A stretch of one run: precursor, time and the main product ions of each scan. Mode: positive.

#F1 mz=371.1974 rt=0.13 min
59.0629|775
88.1096|23
111.0434|35
128.9546|78
129.0532|129
147.0683|50
179.0934|57
228.1262|29
241.1814|66
244.9281|30
245.1515|22
259.1912|30
267.1167|23
268.2718|31
268.9692|122
270.1240|23
293.0197|57
310.9500|25
310.9653|67
311.0446|84
311.0645|25
311.2076|33
353.2590|31
354.2282|47
354.3494|62
354.3742|27
356.2372|36
371.1934|999

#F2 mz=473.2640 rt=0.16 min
59.0626|128
128.9558|8
249.0653|18
265.1376|12
301.1339|79
301.1462|63
324.9729|7
353.0151|21
353.1477|21
361.1821|85
410.9380|30
411.0489|79
412.9419|8
414.9277|30
417.2237|23
417.2482|15
432.2255|15
456.3000|16
473.2671|999

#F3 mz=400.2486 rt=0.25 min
88.1102|999
337.9762|40
338.9509|35
339.9614|112
340.9543|20
341.0858|36
365.3232|26
382.3016|56
383.3041|48

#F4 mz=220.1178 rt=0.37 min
57.0720|50
67.0546|56
70.0286|98
72.0447|131
85.0638|73
90.0532|563
95.0468|69
98.0210|122
103.0726|61
116.0308|121
124.0732|271
125.0564|37
131.0489|36
136.9377|75
137.9412|55
139.0707|45
142.0828|150
157.0793|55
160.0892|64
166.0806|41
167.0638|74
174.1069|92
176.1108|58
184.0912|527
185.0752|102
185.1072|45
202.1011|999
203.0877|70

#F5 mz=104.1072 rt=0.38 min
58.0669|563
59.0739|65
60.0824|739
104.1053|999

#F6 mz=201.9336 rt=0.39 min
72.0426|12
100.0817|7
102.0918|28
104.1054|14
136.9375|32
142.9944|49
184.1339|37
185.1158|19
201.9331|999

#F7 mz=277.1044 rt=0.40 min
112.8956|647
136.9391|40
277.1031|999

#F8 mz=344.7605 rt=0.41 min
98.9203|99
104.9915|24
112.8953|999
114.8931|611
120.9238|159
136.9383|76
136.9767|111
180.9702|40
186.8306|49
188.8223|57
208.9380|26
246.7861|262
247.0169|112
247.0313|28
258.9379|29
262.7578|220
262.9252|211
262.9748|39
262.9919|29
263.0080|29
263.0474|77
268.8350|412
270.8301|868
284.9330|130
286.8061|20
300.9907|31
328.0763|43

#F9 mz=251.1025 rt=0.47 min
55.0598|13
59.0536|10
59.0661|13
94.9335|25
101.0640|13
104.9937|13
121.0316|161
140.1415|46
149.0193|55
149.0303|26
149.0596|75
149.0734|16
159.0723|5
168.0200|22
168.9480|45
175.1106|6
175.1283|23
177.0491|6
191.1008|23
191.1478|9
205.1204|134
233.1095|32
233.1266|82
233.1533|71
234.1769|20
251.1055|999

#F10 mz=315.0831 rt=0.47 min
136.9376|10
136.9505|7
136.9730|7
140.1489|8
176.8735|5
216.9261|6
217.0987|10
232.0022|6
233.0352|6
254.9205|9
257.2171|11
274.1305|6
280.2378|6
298.2221|8
315.0844|999

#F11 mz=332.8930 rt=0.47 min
136.9401|999
234.9163|886
332.8962|410

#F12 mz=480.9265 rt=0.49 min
112.8967|92
120.9753|95
136.9394|999
202.9667|147
218.9427|575
234.9164|320
284.7997|220
284.9738|73
300.2839|113
300.9457|786
308.8469|172
316.9242|940
317.0535|203
317.1138|483
353.1393|82
362.2379|124
364.1207|238
367.1395|83
381.0344|85
381.1859|191
382.9573|335
383.1486|316
383.1947|106
398.9138|108
399.2503|98
421.1075|156
460.4124|70
480.9219|704

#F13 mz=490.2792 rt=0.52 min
104.1079|956
104.1388|20
115.0897|65
141.1417|29
301.2788|34
364.1216|66
376.2637|164
386.0958|97
392.9101|49
414.2145|999
416.2236|179
463.4009|43
473.3452|32
490.2764|390

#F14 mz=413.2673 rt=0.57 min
88.0807|10
88.1135|311
313.1498|12
326.1626|10
338.1588|7
353.1119|12
378.2077|38
396.2265|189
413.2657|999

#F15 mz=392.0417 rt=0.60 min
57.0717|35
71.0869|64
149.0233|215
150.0273|46
215.1343|37
279.1567|56
280.1663|56
292.1986|43
302.1904|29
374.2463|179
375.2486|839
376.2604|999

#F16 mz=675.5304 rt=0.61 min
140.1442|26
263.7328|16
299.3283|15
300.2769|364
376.2588|183
437.1751|12
460.4141|139
486.4281|67
487.4182|18
487.9037|582
488.4059|16
599.5466|264
600.5476|16
675.5268|999

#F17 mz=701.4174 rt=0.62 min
326.1626|107
376.2600|999
701.4102|870

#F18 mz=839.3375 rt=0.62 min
425.1331|293
453.1668|999
463.3628|412
464.3672|474
839.3351|241

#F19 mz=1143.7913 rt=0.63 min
376.2584|559
393.2853|999
751.5062|330
768.5369|944
1143.7871|353

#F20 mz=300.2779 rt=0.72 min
57.0737|7
58.0683|193
84.0817|5
123.1161|8
133.1019|5
140.1434|183
149.1304|12
153.0871|6
171.1256|9
189.1645|8
207.1695|6
209.1506|66
225.1825|7
235.1654|83
244.2152|6
259.1691|10
261.1836|16
263.7326|54
265.2172|38
275.1999|44
283.2262|17
291.7570|6
300.2775|999

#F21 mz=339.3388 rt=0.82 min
58.0683|47
59.0630|7
121.0667|5
140.1433|121
147.0774|5
149.0598|8
158.9983|12
175.1110|11
256.1306|6
256.9601|16
256.9729|5
278.9572|11
279.2337|7
304.2355|38
321.2194|6
321.2451|11
322.1810|6
339.3375|999

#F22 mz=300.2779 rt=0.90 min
57.0732|8
58.0683|172
123.1160|7
140.1427|192
153.0883|5
171.1252|8
209.1500|74
235.1665|81
259.1682|11
261.1835|21
263.7323|57
265.2165|15
275.1971|33
283.1797|11
283.2287|9
300.2772|999

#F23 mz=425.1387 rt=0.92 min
59.0604|37
114.8966|8
147.0816|6
173.0795|12
179.0962|9
215.0855|23
215.0991|6
215.1374|14
240.1491|32
300.3005|12
343.2174|18
364.9512|9
365.1036|27
367.2197|18
407.2646|43
408.2371|14
408.3383|19
425.1382|999

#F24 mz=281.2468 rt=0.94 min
109.1088|25
121.0290|34
123.0333|22
149.0240|570
149.1319|22
150.0264|762
151.0282|999
198.0871|24
205.0859|72
206.0888|69
207.0897|135
207.1078|34
225.1482|44
235.1149|26
239.1551|28
263.1959|24
263.2393|26
281.2447|189

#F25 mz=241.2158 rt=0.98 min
54.9904|29
67.0546|38
71.9514|76
81.0806|47
83.0915|24
85.0378|30
98.9756|999
109.0996|72
125.0963|37
140.0026|526
158.9957|265
159.0343|150
180.9773|264
181.0340|53
199.1358|28
200.0204|135
200.0511|28
200.0607|46
200.2001|32
205.1964|28
223.2097|44
224.1293|39

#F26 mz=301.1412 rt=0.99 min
58.0679|54
59.0715|7
140.1421|45
141.1468|24
171.1229|7
180.9764|18
209.1492|22
210.1493|6
235.1644|18
236.1732|8
264.2322|15
266.2205|7
275.1969|5
276.1951|8
283.3194|6
284.2289|7
284.2946|6
301.1409|999

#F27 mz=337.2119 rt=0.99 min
58.8881|27
59.0630|999
131.0868|22
159.0826|42
187.0757|49
203.1452|20
215.1103|35
221.1115|28
250.2258|23
279.0132|24
279.0867|32
295.2100|25
319.2685|68
320.1910|34

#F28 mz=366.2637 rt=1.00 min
88.1132|999
279.0922|67
349.2562|34
366.2620|354

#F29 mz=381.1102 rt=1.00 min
102.1289|110
103.1303|46
135.0870|8
149.0592|59
149.1254|18
154.9282|13
161.0979|9
179.1044|10
217.0897|11
224.1398|11
239.1387|22
280.1660|12
321.1280|45
321.1356|45
363.2475|21
381.1082|999

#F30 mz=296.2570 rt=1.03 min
121.0284|32
149.0228|999
205.0848|165
279.1594|231
296.2554|319

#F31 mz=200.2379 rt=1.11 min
54.9862|32
57.0723|48
71.9518|22
96.9988|35
98.9753|999
140.0026|209
158.9952|120
159.0313|124
200.2366|939

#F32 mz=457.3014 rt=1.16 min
59.0625|157
88.1133|18
180.9797|38
186.1562|20
299.1522|6
337.1469|27
399.2460|37
399.2641|22
422.3194|23
423.2422|23
440.2872|8
457.3033|999

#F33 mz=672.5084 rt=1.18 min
274.2739|999
509.2214|33
531.2566|24
543.1944|35
569.2201|22
590.3204|92
599.2623|48
612.2973|22
655.3154|291

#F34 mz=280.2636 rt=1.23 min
121.0286|46
122.0323|42
149.0228|999
150.0262|978
205.0864|58
206.0889|172

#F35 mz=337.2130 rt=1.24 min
59.0628|999
107.0499|26
135.0817|32
135.1147|21
175.1084|31
266.1894|77
279.0962|55
281.2124|31
296.2375|177
319.2617|28
337.2090|875

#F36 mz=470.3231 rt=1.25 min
88.1135|31
113.0609|72
144.1019|34
247.1318|37
383.3204|18
393.2437|18
411.2329|187
411.2593|391
411.2883|28
453.2113|10
453.2324|60
453.3511|10
470.3224|999

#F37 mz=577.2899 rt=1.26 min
59.0615|20
149.0271|17
201.1234|10
280.1458|6
280.2580|23
281.2809|6
282.2404|17
284.2287|6
298.2575|23
298.3066|53
299.3029|6
299.3213|12
388.2996|11
388.3149|20
414.2964|21
436.2428|14
472.1507|22
480.2054|32
525.8870|23
534.2318|8
534.2531|16
577.2828|999

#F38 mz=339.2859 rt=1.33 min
59.0618|75
121.0285|469
121.0634|104
133.0639|69
135.0801|77
149.0588|999
149.0976|142
158.9989|59
161.0950|224
163.1455|61
165.0687|68
175.1084|104
183.0783|98
189.1255|281
210.0703|61
217.1220|227
219.0167|71
239.1039|87
241.1692|70
249.0870|74
255.1320|66
256.1440|96
256.9642|116
267.1386|250
279.0678|60
293.1502|154
321.1891|241
321.2788|289

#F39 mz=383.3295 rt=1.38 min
59.0630|9
93.0692|8
104.9916|7
109.1029|9
121.0321|6
127.0917|7
149.0596|26
149.0700|12
157.1024|18
159.1183|7
161.0886|14
183.1186|8
201.1242|8
218.9379|6
219.1259|6
219.1387|19
247.2446|13
261.1505|14
277.1593|7
295.1574|7
295.1702|16
301.1407|304
347.2385|11
347.2872|21
365.2000|11
365.3094|33
383.3344|999

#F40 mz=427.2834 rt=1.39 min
59.0618|91
59.0699|67
88.1076|98
88.1141|131
189.0943|56
199.1135|38
213.1199|39
215.1432|119
217.1236|40
250.0953|64
269.1847|270
275.1385|89
287.1997|263
293.1545|354
305.1722|94
307.1623|106
307.1838|71
321.1839|999
335.2045|321
339.1879|174
339.2004|199
339.2108|50
344.9860|75
391.2621|444
391.2892|53
409.2599|228
409.2848|368
410.3254|82

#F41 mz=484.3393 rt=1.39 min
88.1112|999
113.0569|328
177.1252|273
215.1327|151
431.3471|640

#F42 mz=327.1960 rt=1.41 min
59.0638|146
98.9846|384
107.0492|327
121.0275|134
135.0789|416
140.1417|355
144.1412|82
149.0572|130
152.0585|353
161.0980|135
163.1095|272
174.9887|550
177.0862|131
177.1247|101
187.1147|93
205.1200|999
214.2124|356
215.0298|177
225.2358|91
228.0952|275
250.9938|217
251.0090|96
251.0500|337
267.1594|348
286.1682|206
309.2422|134
309.2820|160
310.2594|187

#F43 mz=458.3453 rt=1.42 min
88.1123|14
121.0646|53
133.0814|39
165.0911|43
177.1156|43
189.1655|12
209.1284|17
227.1251|22
247.1975|14
291.2295|42
291.2420|15
315.1792|362
353.2257|22
441.3136|566
458.3462|999

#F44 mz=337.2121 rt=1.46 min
59.0625|999
107.0501|38
116.0566|24
131.0812|27
135.0756|52
149.0994|36
151.1049|26
172.1239|31
215.1472|60
279.0979|50
308.1712|26
319.2692|23
337.2137|922

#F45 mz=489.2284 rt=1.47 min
59.0632|50
105.0719|120
119.0481|76
211.1020|30
295.1874|24
357.2779|65
369.1779|99
383.1342|20
392.3354|54
392.3578|27
409.3699|56
429.2848|57
445.1892|58
489.2294|999

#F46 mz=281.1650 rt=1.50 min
121.0275|43
122.0342|37
123.0333|24
149.0233|613
150.0265|806
151.0277|999
205.0859|30
206.0880|68
207.0913|204
263.2640|22
281.1646|326

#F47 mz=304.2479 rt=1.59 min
55.0570|30
69.0715|285
71.0499|21
111.1171|781
113.0605|70
185.1178|20
199.1689|999
212.2337|24
255.1969|82
255.2304|37
262.9832|28
269.1915|25
287.1461|35
287.2199|503
304.2515|531

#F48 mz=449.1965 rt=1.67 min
59.0617|40
366.0796|18
367.1807|39
377.3069|9
389.1726|9
389.1900|38
389.2606|18
389.2794|14
390.2681|193
449.1955|999

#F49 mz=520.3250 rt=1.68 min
104.1049|25
105.0686|85
119.0848|69
133.0613|39
184.0716|17
221.1275|16
242.2472|429
249.1111|96
263.1314|18
369.1631|44
383.1831|20
460.2506|33
460.2800|20
461.2538|163
477.1965|36
503.2409|809
520.3293|999

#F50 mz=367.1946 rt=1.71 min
88.1123|423
89.1158|95
97.9666|13
123.1095|10
149.0606|14
177.1282|9
185.0616|9
191.0341|52
203.1411|22
205.0810|16
231.0696|31
280.1021|32
308.2549|16
322.3149|26
349.2761|13
367.1961|999

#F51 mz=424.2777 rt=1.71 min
85.0270|38
89.0588|43
98.9862|43
133.0857|65
137.1367|27
155.0089|321
195.1275|28
239.1483|248
253.2538|128
407.2580|999
407.3399|345
424.2720|192

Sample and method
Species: Mus musculus
Material: dorsal root ganglia
Strain: C57BL/6
Treatment: high-fat diet plus streptozotocin
Time: 16 weeks of age
Data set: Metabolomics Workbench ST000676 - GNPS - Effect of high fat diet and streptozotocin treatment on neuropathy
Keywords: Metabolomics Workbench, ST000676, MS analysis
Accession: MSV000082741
